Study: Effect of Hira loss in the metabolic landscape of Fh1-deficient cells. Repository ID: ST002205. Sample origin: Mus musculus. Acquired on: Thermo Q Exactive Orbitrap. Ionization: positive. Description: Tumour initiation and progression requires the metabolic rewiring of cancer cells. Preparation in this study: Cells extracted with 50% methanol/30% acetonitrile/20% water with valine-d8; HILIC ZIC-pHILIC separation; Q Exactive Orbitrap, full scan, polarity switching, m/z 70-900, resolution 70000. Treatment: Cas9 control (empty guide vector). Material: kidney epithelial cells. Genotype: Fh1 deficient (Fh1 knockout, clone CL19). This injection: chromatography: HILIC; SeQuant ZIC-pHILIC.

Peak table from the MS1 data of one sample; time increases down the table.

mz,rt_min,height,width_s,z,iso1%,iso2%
167.101,15.19,2.6e5,28,-,-,-
252.997,15.21,1.1e6,332,-,-,-
414.259,15.29,3.8e5,97,-,-,-
139.018,15.31,2.8e5,81,-,-,-
828.253,15.31,2.3e5,12,-,-,-
486.280,15.31,2.3e5,27,-,-,-
169.097,15.33,3.1e5,45,-,-,-
227.139,15.35,2.1e5,11,-,-,-
705.794,15.35,2.0e5,16,-,-,-
88.076,15.37,1.9e6,9,-,-,-
141.066,15.39,4.7e5,212,-,-,-
151.050,15.39,2.4e5,35,-,-,-
173.092,15.39,2.3e5,59,-,-,-
823.592,15.39,2.0e5,7,-,-,-
309.094,15.41,2.9e5,28,-,-,-
519.178,15.41,2.8e5,39,-,-,-
218.102,15.41,2.6e5,48,-,-,-
276.195,15.43,1.3e6,311,-,-,-
618.072,15.43,4.3e5,13,-,-,-
212.127,15.43,2.0e5,22,-,-,-
428.275,15.45,3.5e5,73,-,-,-
88.076,15.47,2.3e6,23,-,-,-
74.097,15.47,1.7e6,86,-,-,-
438.178,15.47,2.2e5,33,-,-,-
212.081,15.49,8.8e5,57,-,-,-
617.822,15.49,4.8e5,21,-,-,-
190.050,15.49,2.6e5,53,-,-,-
212.118,15.49,2.5e5,27,-,-,-
158.096,15.49,2.1e5,8,-,-,-
621.441,15.49,2.0e5,11,-,-,-
831.195,15.51,5.1e5,11,-,-,-
288.225,15.51,3.7e5,122,-,-,-
709.932,15.51,2.6e5,14,-,-,-
177.054,15.60,3.6e5,219,-,-,-
277.199,15.62,2.4e5,14,-,-,-
258.153,15.62,2.0e5,26,-,-,-
709.791,15.64,2.9e5,12,-,-,-
710.075,15.64,2.7e5,15,-,-,-
705.938,15.70,2.8e5,33,-,-,-
151.032,15.70,2.0e5,9,-,-,-
98.983,15.72,4.8e5,5,-,-,-
710.219,15.72,2.6e5,11,-,-,-
212.075,15.78,3.4e5,22,-,-,-
831.111,15.80,3.7e5,6,-,-,-
257.152,15.82,6.0e5,20,-,-,-
98.983,15.84,4.2e5,5,-,-,-
372.065,15.86,4.6e5,115,-,-,-
374.062,15.86,4.2e5,87,-,-,-
251.000,15.88,1.7e6,329,-,-,-
212.061,15.88,2.7e5,42,-,-,-
141.113,15.88,2.2e5,22,-,-,-
180.086,15.90,2.3e5,29,-,-,-
155.081,15.90,2.1e5,14,-,-,-
344.034,15.92,8.8e5,219,-,-,-
709.788,15.92,2.4e5,9,-,-,-
225.123,15.92,2.2e5,6,-,-,-
261.121,15.92,2.1e5,8,-,-,-
212.075,15.96,2.6e5,9,-,-,-
88.076,15.98,2.0e6,12,-,-,-
348.028,15.98,3.1e5,107,-,-,-
432.280,15.98,2.3e5,22,-,-,-
354.035,15.98,2.1e5,28,-,-,-
136.022,16.00,5.3e5,318,-,-,-
358.050,16.00,3.2e5,93,-,-,-
706.223,16.00,2.7e5,9,-,-,-
271.165,16.00,2.0e5,6,-,-,-
709.931,16.01,2.9e5,15,-,-,-
617.947,16.03,6.0e5,18,-,-,-
262.888,16.05,2.0e5,8,-,-,-
257.932,16.07,1.1e6,12,-,-,-
143.081,16.11,2.2e6,52,-,-,-
146.980,16.11,1.6e6,142,-,-,-
114.091,16.11,1.4e6,32,-,-,-
213.094,16.11,1.3e6,44,-,-,-
217.107,16.11,5.8e5,259,-,-,-
212.112,16.11,4.8e5,35,-,-,-
146.081,16.11,4.4e5,210,-,-,-
123.040,16.11,4.2e5,39,-,-,-
164.067,16.11,3.9e5,148,-,-,-
198.124,16.11,3.8e5,137,-,-,-
300.645,16.11,3.8e5,45,-,-,-
291.640,16.11,3.6e5,30,-,-,-
139.015,16.11,2.9e5,8,-,-,-
165.102,16.11,2.6e5,31,-,-,-
168.113,16.11,2.6e5,46,-,-,-
154.086,16.11,2.4e5,6,-,-,-
86.096,16.11,2.4e5,6,-,-,-
167.081,16.11,2.0e5,7,-,-,-
305.251,16.13,1.0e6,198,-,-,-
126.055,16.13,7.6e5,218,-,-,-
98.983,16.13,6.7e5,94,-,-,-
202.180,16.13,2.5e5,32,-,-,-
223.096,16.13,2.3e5,54,-,-,-
142.097,16.13,2.0e5,40,-,-,-
710.218,16.17,2.0e5,21,-,-,-
617.947,16.19,4.8e5,8,-,-,-
337.898,16.21,1.5e6,12,-,-,-
120.065,16.21,6.8e5,28,-,-,-
354.925,16.21,6.2e5,9,-,-,-
342.854,16.21,2.9e5,12,-,-,-
323.174,16.23,4.4e5,66,-,-,-
256.132,16.23,2.0e5,11,-,-,-
114.091,16.25,1.3e6,26,-,-,-
706.081,16.25,3.5e5,5,-,-,-
81.017,16.25,2.0e5,8,-,-,-
212.074,16.27,2.9e5,21,-,-,-
271.143,16.27,2.4e5,28,-,-,-
98.983,16.29,4.1e5,5,-,-,-
300.194,16.31,6.4e5,22,-,-,-
128.082,16.31,3.3e5,97,-,-,-
262.907,16.33,2.8e5,55,-,-,-
706.368,16.33,2.6e5,9,-,-,-
212.128,16.33,2.0e5,13,-,-,-
72.081,16.37,1.0e6,34,-,-,-
406.189,16.37,5.0e5,24,-,-,-
109.076,16.37,3.9e5,113,-,-,-
101.060,16.37,2.8e5,34,-,-,-
137.115,16.37,2.6e5,103,-,-,-
172.133,16.37,2.5e5,6,-,-,-
831.195,16.37,2.0e5,8,-,-,-
330.008,16.39,1.7e6,340,-,-,-
89.107,16.39,1.7e6,28,-,-,-
346.031,16.39,8.6e5,282,-,-,-
218.186,16.39,4.1e5,28,-,-,-
710.075,16.39,2.6e5,18,-,-,-
97.040,16.39,2.6e5,9,-,-,-
657.254,16.39,2.1e5,18,-,-,-
124.039,16.39,2.0e5,11,-,-,-
143.040,16.41,3.8e5,39,-,-,-
193.095,16.41,2.3e5,32,-,-,-
461.138,16.43,4.5e5,20,-,-,-
236.073,16.45,1.1e6,53,-,-,-
251.054,16.45,4.5e5,22,-,-,-
158.165,16.45,3.0e5,54,-,-,-
212.081,16.47,7.1e5,17,-,-,-
421.173,16.47,3.3e5,32,-,-,-
656.251,16.48,6.5e5,22,-,-,-
252.048,16.48,5.8e5,26,-,-,-
236.081,16.48,2.3e5,33,-,-,-
406.690,16.48,2.1e5,19,-,-,-
445.666,16.48,2.1e5,19,-,-,-
212.118,16.50,2.1e5,49,-,-,-
212.109,16.56,5.5e5,9,-,-,-
98.983,16.56,4.1e5,5,-,-,-
212.114,16.56,3.2e5,44,-,-,-
339.620,16.58,5.8e5,24,-,-,-
216.066,16.60,3.9e5,53,-,-,-
275.103,16.62,8.8e5,62,1,16,-
405.199,16.64,1.2e6,50,-,-,-
173.078,16.68,3.0e5,9,-,-,-
582.272,16.68,2.0e5,7,-,-,-
142.948,16.70,7.8e5,20,-,-,-
273.167,16.70,4.8e5,16,-,-,-
362.023,16.70,3.0e5,5,-,-,-
256.059,16.72,1.4e6,16,-,-,-
164.930,16.72,9.9e5,21,-,-,-
215.125,16.72,8.8e5,24,1,8,-
406.202,16.72,3.4e5,23,-,-,-
140.971,16.72,2.3e5,14,-,-,-
213.109,16.72,2.0e5,7,-,-,-
296.051,16.74,8.8e5,15,-,-,-
229.141,16.74,7.8e5,23,-,-,-
208.001,16.74,5.5e5,14,-,-,-
243.120,16.74,3.7e5,7,-,-,-
257.136,16.74,3.5e5,8,-,-,-
317.997,16.74,2.2e5,8,-,-,-
199.094,16.74,2.2e5,23,-,-,-
352.984,16.74,2.1e5,14,-,-,-
128.957,16.76,2.3e6,15,-,-,-
252.025,16.76,1.1e6,14,-,-,-
128.947,16.76,1.1e6,7,-,-,-
128.945,16.76,5.9e5,9,-,-,-
227.125,16.76,2.7e5,15,-,-,-
310.207,16.76,2.4e5,9,-,-,-
186.912,16.78,5.2e5,18,-,-,-
168.952,16.78,4.7e5,14,-,-,-
234.927,16.78,4.6e5,15,-,-,-
136.087,16.78,3.5e5,14,-,-,-
128.969,16.78,3.5e5,10,-,-,-
142.967,16.78,2.7e5,11,-,-,-
359.922,16.78,2.6e5,9,-,-,-
254.932,16.78,2.5e5,13,-,-,-
253.962,16.78,2.2e5,13,-,-,-
332.868,16.78,2.2e5,7,-,-,-
166.975,16.80,1.7e6,15,-,-,-
398.885,16.80,1.3e6,11,-,-,-
169.949,16.80,9.7e5,15,-,-,-
527.886,16.80,8.5e5,11,-,-,-
696.820,16.80,8.2e5,8,-,-,-
226.904,16.80,6.6e5,17,-,-,-
698.765,16.80,6.0e5,9,-,-,-
833.784,16.80,6.0e5,8,-,-,-
612.838,16.80,5.7e5,9,-,-,-
298.922,16.80,5.0e5,14,-,-,-
623.828,16.80,4.4e5,10,-,-,-
866.759,16.80,3.1e5,5,-,-,-
759.321,16.80,2.9e5,5,-,-,-
771.782,16.80,2.8e5,10,-,-,-
603.819,16.80,2.6e5,8,-,-,-
779.833,16.80,2.5e5,8,-,-,-
